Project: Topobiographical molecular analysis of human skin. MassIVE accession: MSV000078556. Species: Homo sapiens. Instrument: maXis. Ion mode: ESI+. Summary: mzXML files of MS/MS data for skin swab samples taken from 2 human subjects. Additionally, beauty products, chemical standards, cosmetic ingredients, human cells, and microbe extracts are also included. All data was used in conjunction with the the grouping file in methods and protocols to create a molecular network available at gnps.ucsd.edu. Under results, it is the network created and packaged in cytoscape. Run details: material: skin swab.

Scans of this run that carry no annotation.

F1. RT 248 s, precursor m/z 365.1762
93.034 68
109.070 52
121.102 57
131.086 52
145.105 55
167.064 89
191.110 59
233.147 61
260.136 59
263.114 57
294.213 73
327.229 57
335.091 100
363.211 68

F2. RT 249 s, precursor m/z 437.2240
137.099 16
149.061 14
149.100 14
158.090 15
165.083 14
181.046 14
202.050 16
225.107 15
239.155 16
256.981 17
313.114 16
317.136 16
377.151 33
435.270 100

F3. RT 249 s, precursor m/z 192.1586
90.905 9
91.053 14
105.032 18
119.050 100
120.052 15
121.152 8
121.977 11
131.000 8
135.118 8
151.068 9
169.015 8
170.063 11
171.036 10
185.106 10

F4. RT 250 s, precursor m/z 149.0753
103.059 21
105.033 100
106.040 24
107.082 20
117.090 21
121.067 23
133.008 25
133.067 21

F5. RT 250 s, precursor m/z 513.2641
136.077 6
167.098 7
181.127 7
189.134 7
259.098 7
261.109 100
262.110 10
275.089 51
276.088 9
277.098 11
285.071 8
441.127 7
443.287 8
511.251 12

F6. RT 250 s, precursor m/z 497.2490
127.077 3
159.114 3
221.158 3
258.101 3
259.091 7
261.110 100
262.113 11
337.101 3
376.164 3
380.117 3
437.185 8
438.184 5
476.316 5
495.333 3

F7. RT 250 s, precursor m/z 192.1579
91.054 17
105.037 25
118.065 30
119.049 100
119.089 18
123.044 32
131.013 20
131.091 15
133.100 16
152.060 16
153.135 17
173.136 17
175.148 25
190.059 17

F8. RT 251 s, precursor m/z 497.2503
185.103 4
260.096 4
261.109 100
262.112 11
277.181 4
279.121 4
289.161 5
337.106 4
409.154 4
417.769 4
437.187 5
438.184 4
445.347 5
479.347 5

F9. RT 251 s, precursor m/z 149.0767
105.033 100
106.039 69
124.992 32
127.059 37
131.107 34
132.005 32
147.033 31
147.116 37

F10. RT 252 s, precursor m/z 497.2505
99.048 5
117.069 8
143.109 6
156.117 5
186.075 7
259.092 27
261.110 100
262.115 32
271.092 7
273.154 6
287.200 5
337.108 11
377.150 9
464.311 5

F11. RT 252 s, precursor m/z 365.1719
109.099 34
123.039 36
127.099 34
139.059 36
154.096 34
243.098 89
249.185 39
267.086 34
285.148 36
310.207 36
323.077 53
347.197 42
347.225 45
363.209 100

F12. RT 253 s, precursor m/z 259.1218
103.074 25
105.033 100
106.037 24
125.135 25
141.055 26
145.074 28
163.075 52
164.081 48
175.978 25
193.091 25
196.112 26
206.080 29
227.070 26
257.073 26

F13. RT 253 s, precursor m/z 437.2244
99.048 11
119.082 17
235.132 26
245.139 16
246.137 23
261.041 12
295.157 12
297.157 12
317.137 13
358.841 12
377.155 100
378.163 26
417.251 15
435.268 32

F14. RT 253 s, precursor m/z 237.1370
105.033 46
107.084 3
115.075 23
117.091 3
119.048 3
135.116 3
153.092 3
163.076 100
164.077 9
194.065 4
195.100 3
203.934 3
219.136 3
219.168 3

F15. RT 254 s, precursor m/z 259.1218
105.035 43
125.096 47
137.058 27
137.093 48
163.075 97
164.077 100
222.157 28
223.171 28
227.057 31
227.139 30
228.132 46
233.126 28
245.141 31
257.096 33

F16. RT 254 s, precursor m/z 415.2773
97.100 31
125.097 68
143.109 18
171.103 57
189.112 80
227.128 100
228.129 16
229.142 18
245.134 16
257.140 16
259.099 19
261.109 54
397.220 30
413.141 16

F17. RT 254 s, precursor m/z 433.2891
107.086 4
125.095 6
171.100 6
189.112 4
227.128 61
228.130 9
229.135 6
245.139 100
246.141 15
247.142 6
397.221 25
398.228 4
415.232 64
416.235 14

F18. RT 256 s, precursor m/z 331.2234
105.034 15
122.069 6
149.059 100
150.062 17
177.088 35
178.094 6
226.217 11
227.219 6
228.105 5
263.091 5
272.104 6
295.189 6
329.137 5
331.227 9

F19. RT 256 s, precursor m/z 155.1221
74.939 4
95.053 4
95.086 9
97.029 4
99.043 6
109.101 100
110.105 14
113.065 9
115.968 4
119.089 8
125.000 5
127.112 7
128.083 5
137.096 23

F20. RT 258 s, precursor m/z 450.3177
97.103 4
125.098 7
188.096 3
227.128 73
228.131 13
245.138 44
246.143 10
293.167 4
397.219 27
398.227 8
399.234 3
415.232 100
416.236 25
417.245 5

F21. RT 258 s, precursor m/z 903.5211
227.056 27
241.073 9
245.071 23
246.068 9
263.079 20
283.088 21
301.098 39
355.129 8
415.155 9
456.212 8
471.189 100
472.195 32
473.189 11
475.210 14

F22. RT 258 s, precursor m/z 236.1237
105.033 28
115.075 5
117.089 9
125.092 10
135.079 6
145.088 7
163.075 100
171.031 9
203.094 6
209.043 6
213.916 5
227.059 14
234.084 12
234.116 6

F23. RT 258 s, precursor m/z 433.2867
125.096 7
171.101 14
172.111 8
189.111 15
227.128 91
228.131 15
245.138 62
246.141 15
259.157 7
397.223 43
398.226 17
415.233 100
416.237 47
431.243 15

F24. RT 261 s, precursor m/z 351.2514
95.088 57
119.085 57
159.077 67
193.123 64
197.062 60
237.095 67
265.159 62
275.136 64
285.093 60
288.836 60
322.145 69
333.210 62
349.197 100
349.230 98

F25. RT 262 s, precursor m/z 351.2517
123.046 33
144.108 33
151.098 37
153.086 37
155.105 57
162.057 34
189.095 52
271.163 34
280.148 36
281.170 39
314.237 36
315.210 34
333.213 34
349.200 100

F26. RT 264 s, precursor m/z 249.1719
134.101 19
144.082 18
161.130 24
191.176 26
194.001 26
208.143 17
236.117 26
247.131 100

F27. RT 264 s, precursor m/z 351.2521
109.029 41
125.094 41
151.076 50
171.099 45
228.159 41
235.125 46
248.128 43
251.125 46
263.083 43
267.089 41
307.183 43
336.209 43
349.161 61
349.201 100

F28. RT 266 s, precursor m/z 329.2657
105.030 31
109.100 16
139.109 15
149.060 100
155.106 18
157.121 16
158.126 13
173.117 23
235.171 13
291.193 16
293.212 38
294.212 15
295.199 21
311.220 25

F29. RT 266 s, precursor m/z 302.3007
112.074 5
183.175 12
189.109 5
200.202 8
236.238 20
237.235 7
248.240 4
249.218 5
264.232 8
266.248 100
267.251 30
268.253 5
284.261 16
285.163 5

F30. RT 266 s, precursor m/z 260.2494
106.086 100
109.097 12
113.060 14
115.842 15
155.140 12
161.198 12
163.074 13
175.062 18
178.068 16
194.079 13
199.169 64
200.174 27
217.104 14
242.209 16

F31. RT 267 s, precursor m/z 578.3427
121.100 13
201.124 70
245.128 19
261.110 56
261.151 16
321.173 13
337.104 100
338.107 34
365.137 20
366.143 13
381.190 16
399.212 16
441.213 47
575.317 13

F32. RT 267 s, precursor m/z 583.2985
117.070 35
128.061 65
143.084 47
155.085 31
157.099 30
215.108 24
267.160 45
287.168 25
338.115 25
373.162 28
515.716 26
523.216 38
581.209 42
581.367 100

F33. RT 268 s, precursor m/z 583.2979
168.103 47
179.004 40
201.124 41
227.130 52
267.156 54
338.117 40
523.218 50
529.376 44
545.348 53
547.333 40
580.356 50
581.238 47
581.293 71
581.352 100

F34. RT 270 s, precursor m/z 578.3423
143.082 12
201.126 18
261.110 44
261.147 30
262.110 31
337.104 100
338.108 61
339.107 14
365.132 31
381.190 13
382.188 12
441.210 48
442.222 16
578.342 13

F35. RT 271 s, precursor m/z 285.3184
111.081 15
119.082 10
121.069 10
121.102 16
131.091 19
172.078 10
188.071 10
204.994 10
240.157 11
240.233 100
241.237 18
268.210 10
273.118 11
275.188 12

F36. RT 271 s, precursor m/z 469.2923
108.086 24
171.094 25
227.127 50
233.075 48
259.031 27
259.092 35
261.110 100
262.111 38
301.070 26
334.701 29
371.683 28
372.723 29
434.267 29
467.264 32

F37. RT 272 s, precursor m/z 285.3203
112.077 3
155.911 3
167.107 3
170.099 3
203.057 5
209.051 3
213.039 3
219.136 3
240.232 100
241.235 30
245.109 3
263.092 4
266.148 3
283.148 3

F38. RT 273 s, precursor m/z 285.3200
98.032 8
106.089 8
113.060 13
169.128 10
193.122 8
197.165 9
200.130 24
201.135 9
210.092 8
231.057 8
240.231 100
241.235 37
252.087 9
265.078 8

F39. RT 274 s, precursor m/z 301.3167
121.102 13
144.079 7
149.008 6
157.119 8
183.179 6
200.127 7
211.140 7
224.039 6
225.823 7
239.175 7
240.233 100
241.233 22
247.174 8
285.286 10

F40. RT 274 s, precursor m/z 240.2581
84.095 7
105.034 77
106.036 19
109.101 11
119.084 7
122.104 8
135.079 7
141.090 8
147.065 7
161.981 8
163.075 100
164.082 18
183.175 20
200.130 7

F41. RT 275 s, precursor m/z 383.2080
113.095 30
144.096 31
153.128 54
185.114 35
216.030 31
240.100 38
261.150 30
277.177 31
317.332 31
323.148 100
324.154 50
381.129 32
381.183 33
381.238 38

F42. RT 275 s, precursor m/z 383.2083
99.082 50
106.070 43
123.119 43
187.175 45
204.059 48
246.203 46
253.199 48
283.121 52
307.155 45
323.146 100
324.152 61
349.193 75
363.176 82
381.188 57

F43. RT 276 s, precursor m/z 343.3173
105.034 11
123.044 2
141.093 2
163.075 30
164.080 4
173.131 2
240.232 100
241.237 12

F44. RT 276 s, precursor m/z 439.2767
111.077 59
145.069 50
197.015 54
210.081 54
245.159 50
253.144 57
265.190 67
287.105 52
294.834 54
301.022 57
379.238 61
424.308 57
436.277 67
437.252 100

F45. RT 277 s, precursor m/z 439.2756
97.066 35
123.081 31
143.083 31
149.058 32
176.060 31
193.089 31
245.076 47
246.091 34
261.116 32
272.038 34
298.093 41
334.705 35
436.266 32
437.255 100

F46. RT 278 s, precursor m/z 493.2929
97.101 54
123.081 56
133.074 50
163.118 52
227.061 60
242.210 52
248.141 60
292.120 62
310.060 60
311.224 90
373.207 60
384.662 54
491.235 65
491.300 100

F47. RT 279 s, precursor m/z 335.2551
105.035 54
109.102 30
137.125 31
149.060 100
150.064 69
217.140 30
245.174 30
249.138 31
275.122 53
278.122 33
316.284 49
332.322 37
333.130 42
333.201 43

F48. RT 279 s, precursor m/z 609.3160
105.069 46
107.101 35
143.086 51
157.100 32
169.087 32
185.130 45
195.102 33
337.103 100
365.216 35
391.225 33
472.660 33
554.327 41
606.321 37
607.337 81

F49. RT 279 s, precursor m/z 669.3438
155.084 80
155.105 77
194.112 77
199.119 77
209.124 77
227.147 80
237.132 77
248.141 80
287.166 91
309.168 89
338.107 91
375.465 89
611.266 89
635.358 100

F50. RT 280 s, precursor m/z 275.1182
106.031 55
115.058 60
161.140 69
163.076 95
163.130 74
207.049 57
209.105 55
217.086 100
223.109 60
227.175 57
231.103 64
234.165 67
252.971 57
273.148 86

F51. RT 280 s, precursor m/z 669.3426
121.102 100
153.017 45
154.078 67
227.146 67
255.136 47
283.147 64
313.089 45
325.875 47
337.395 45
353.176 45
429.194 47
488.177 45
591.100 50
609.257 67

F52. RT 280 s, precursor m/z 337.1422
105.032 20
135.079 20
153.025 20
171.146 19
215.020 22
216.080 20
258.136 20
261.110 23
265.202 26
300.201 21
327.146 22
335.184 46
335.218 100
335.300 23

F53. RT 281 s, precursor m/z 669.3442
117.068 74
129.069 64
141.072 83
144.089 72
149.066 62
154.077 70
169.103 100
211.108 77
227.140 66
235.100 72
365.138 64
527.243 70
609.249 70
667.393 94

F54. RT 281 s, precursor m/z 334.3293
105.031 17
123.114 11
124.087 10
124.912 15
149.059 100
150.061 38
161.107 12
202.079 10
219.209 15
279.194 10
279.233 14
298.275 15
316.286 55
318.299 10

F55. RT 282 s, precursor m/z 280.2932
105.081 87
106.068 61
107.066 61
122.062 66
123.075 63
139.071 68
151.046 63
155.112 100
195.000 63
250.264 89
263.230 82
269.773 66
272.149 71
273.138 63

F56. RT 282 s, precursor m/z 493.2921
103.053 64
123.078 100
129.070 69
139.074 67
152.040 69
155.107 64
161.092 67
185.044 64
227.164 69
239.095 67
332.233 67
455.270 69
457.095 72
491.285 92

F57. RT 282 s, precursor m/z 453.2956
117.004 48
119.085 38
127.113 37
137.092 52
147.075 37
147.119 54
209.112 65
211.102 40
231.139 40
255.091 43
327.204 38
334.100 38
451.199 100
451.267 85

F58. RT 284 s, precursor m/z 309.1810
107.048 47
133.066 76
137.060 89
147.044 65
161.061 48
162.067 78
185.096 66
215.111 47
221.057 48
229.086 52
235.076 64
249.129 52
267.100 100
277.122 59

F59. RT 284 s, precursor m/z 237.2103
105.034 49
115.071 8
123.118 9
127.113 23
145.094 9
151.115 14
155.112 9
161.097 8
163.074 100
163.109 8
185.128 9
207.092 9
219.177 8
235.064 9

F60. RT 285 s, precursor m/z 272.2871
100.075 14
105.033 11
107.084 9
127.111 10
139.076 9
155.110 14
192.189 14
224.239 15
233.080 13
236.236 12
237.104 10
254.247 100
255.196 13
255.251 58

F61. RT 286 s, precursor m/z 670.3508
131.084 95
146.070 67
163.076 60
184.074 60
250.152 67
261.118 69
331.193 88
351.221 100
414.208 62
433.208 62
471.101 62
519.289 71
667.275 64
667.378 86

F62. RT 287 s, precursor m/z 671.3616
117.068 9
119.085 14
123.081 12
131.089 11
163.076 13
174.103 9
183.120 13
209.122 11
343.192 11
390.121 10
419.249 11
431.241 11
471.990 10
669.273 100

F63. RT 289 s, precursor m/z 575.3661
213.114 29
214.113 12
261.109 48
335.218 22
337.105 100
338.110 48
365.134 39
369.193 17
383.203 26
387.204 31
401.215 40
537.381 13
539.284 26
557.292 21

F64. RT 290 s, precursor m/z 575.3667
213.116 11
227.126 26
261.111 52
335.217 13
337.103 100
338.107 24
339.118 10
365.133 43
366.142 10
387.198 26
401.214 14
415.228 16
539.283 19
557.301 30

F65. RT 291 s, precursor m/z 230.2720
105.034 60
123.121 50
149.060 100
165.091 50
174.095 50
184.093 54
196.139 52
198.093 64
207.078 52
210.023 56
212.240 82
213.241 52
228.227 52
228.270 76

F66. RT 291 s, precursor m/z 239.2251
105.033 34
123.116 5
128.115 6
151.111 8
162.065 5
163.075 100
164.077 14
186.111 4
187.088 5
200.110 5
211.205 23
221.186 5
228.096 5
237.113 5

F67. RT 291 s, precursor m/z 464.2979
90.063 8
105.068 17
108.093 7
119.085 12
147.116 100
148.118 12
199.150 8
207.138 18
225.109 9
325.136 9
334.145 8
387.202 71
388.209 13
461.296 9

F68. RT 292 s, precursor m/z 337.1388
123.044 63
131.082 69
145.102 66
167.105 60
179.038 69
193.025 77
224.105 69
243.121 63
244.086 74
257.102 77
294.074 69
319.212 71
335.179 100
335.219 97

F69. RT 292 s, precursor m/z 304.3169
119.926 20
142.079 21
191.106 30
193.124 20
193.151 20
203.142 22
249.188 22
256.263 49
261.147 24
267.198 30
268.261 88
269.267 22
286.271 100
287.283 34

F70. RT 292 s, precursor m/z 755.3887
117.071 100
125.061 48
141.070 76
155.089 57
167.084 76
180.097 53
195.115 98
196.123 65
245.906 60
253.156 98
256.115 48
422.226 52
431.245 52
575.248 59

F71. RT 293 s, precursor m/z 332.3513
105.032 28
109.099 6
137.057 9
149.060 100
150.063 13
155.111 9
161.099 6
161.130 7
189.122 7
209.122 6
223.171 6
270.280 6
279.231 18
294.281 6

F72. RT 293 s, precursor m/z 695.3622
143.081 98
145.097 100
156.082 61
213.094 73
343.130 66
366.234 66
381.110 80
383.166 66
402.465 80
472.309 71
487.540 76
530.338 66
657.360 68
683.323 63

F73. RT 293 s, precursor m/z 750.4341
115.058 32
129.072 52
131.085 37
141.069 75
193.098 35
195.115 93
313.176 35
373.205 46
395.195 40
433.225 39
553.266 79
613.283 100
614.293 51
615.289 40

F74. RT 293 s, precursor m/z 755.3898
91.052 75
117.072 66
119.086 61
131.087 64
167.086 73
169.098 79
195.114 100
205.097 73
211.147 68
253.152 95
395.177 89
397.225 71
515.237 100
753.461 61

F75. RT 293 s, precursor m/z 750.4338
117.071 60
128.061 34
166.081 34
167.086 36
195.120 33
196.121 31
253.168 30
313.178 40
433.230 48
451.230 31
553.270 64
613.285 100
614.284 70
673.308 45

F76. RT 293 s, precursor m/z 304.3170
106.037 86
163.076 69
179.048 77
181.127 100
206.094 77
214.114 71
237.086 66
256.263 97
271.161 69
275.165 74
285.125 71
285.205 69
285.282 66
289.174 77

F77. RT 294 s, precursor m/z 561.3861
125.095 23
213.113 45
227.128 58
355.210 70
369.224 47
373.222 85
374.226 24
387.236 70
401.216 50
415.230 30
525.307 52
526.307 27
543.319 100
544.320 42

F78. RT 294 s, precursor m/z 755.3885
117.072 68
129.068 50
167.084 40
171.115 49
181.100 65
185.133 43
193.101 43
195.117 100
197.132 45
199.113 60
207.115 39
213.130 49
351.188 49
695.287 40

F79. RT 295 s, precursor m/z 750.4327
119.089 45
129.067 44
195.117 59
206.109 37
207.118 37
253.159 42
313.179 55
373.208 44
433.225 57
515.232 47
554.257 49
613.287 100
673.316 39
674.314 40

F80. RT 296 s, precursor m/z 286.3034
101.067 10
127.037 9
149.054 9
160.069 10
173.131 10
197.135 9
213.161 9
217.101 10
233.120 9
247.133 9
267.164 15
268.260 100
269.261 14
275.145 9

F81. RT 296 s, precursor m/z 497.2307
105.069 17
125.095 16
173.128 17
221.186 18
227.052 16
227.121 20
232.180 17
241.073 17
261.108 100
299.148 16
337.102 28
397.216 18
463.308 22
479.287 17

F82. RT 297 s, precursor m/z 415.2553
91.054 9
94.939 6
107.086 13
119.085 100
119.137 6
120.089 12
135.081 10
136.091 6
177.066 6
183.126 6
221.137 6
235.164 6
281.154 6
399.078 6

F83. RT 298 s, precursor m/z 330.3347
105.033 30
106.066 13
149.059 100
150.062 12
161.135 8
174.132 6
199.088 6
211.134 8
217.117 9
251.197 6
264.270 20
294.279 57
295.283 30
312.292 22

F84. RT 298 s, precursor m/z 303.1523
113.060 35
121.106 42
126.053 38
149.060 100
155.142 32
163.074 46
173.149 35
177.130 32
191.033 32
209.147 48
226.127 35
258.117 33
283.104 33
295.094 36

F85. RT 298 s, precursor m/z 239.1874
98.063 7
105.033 47
107.090 7
111.050 8
149.039 7
151.112 9
163.075 100
164.075 25
173.133 7
177.109 7
205.161 16
220.155 7
221.105 7
223.079 8

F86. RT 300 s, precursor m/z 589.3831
125.096 13
213.111 22
227.128 64
261.110 8
383.206 37
397.223 24
401.217 100
402.222 23
415.231 51
416.231 11
553.301 55
554.297 17
571.313 54
572.313 23

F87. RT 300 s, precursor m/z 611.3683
93.071 65
111.076 62
125.095 75
127.113 67
136.096 62
187.108 70
223.133 100
267.155 70
336.184 62
337.109 75
441.197 70
527.951 65
608.345 65
609.329 73

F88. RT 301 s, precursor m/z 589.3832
227.127 77
261.111 16
383.207 63
397.222 18
401.217 100
402.221 15
403.226 17
415.230 54
535.290 18
553.301 40
554.298 31
555.350 21
571.315 54
572.308 20

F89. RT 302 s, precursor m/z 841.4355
129.069 98
169.095 100
185.092 55
195.115 80
198.103 55
280.179 73
421.201 86
481.212 59
515.364 57
541.236 86
651.339 82
662.270 78
839.326 57
841.445 59

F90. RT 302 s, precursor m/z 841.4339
105.068 87
107.086 69
129.069 83
141.071 76
143.085 67
195.120 70
206.109 78
221.129 63
422.205 100
460.245 65
481.215 94
541.235 76
781.332 72
782.336 61

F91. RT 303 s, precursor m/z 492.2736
105.034 30
106.040 14
117.091 37
149.060 100
193.087 37
194.087 15
207.062 10
211.096 9
263.034 9
341.101 33
399.149 11
489.315 13
490.276 9
490.313 10
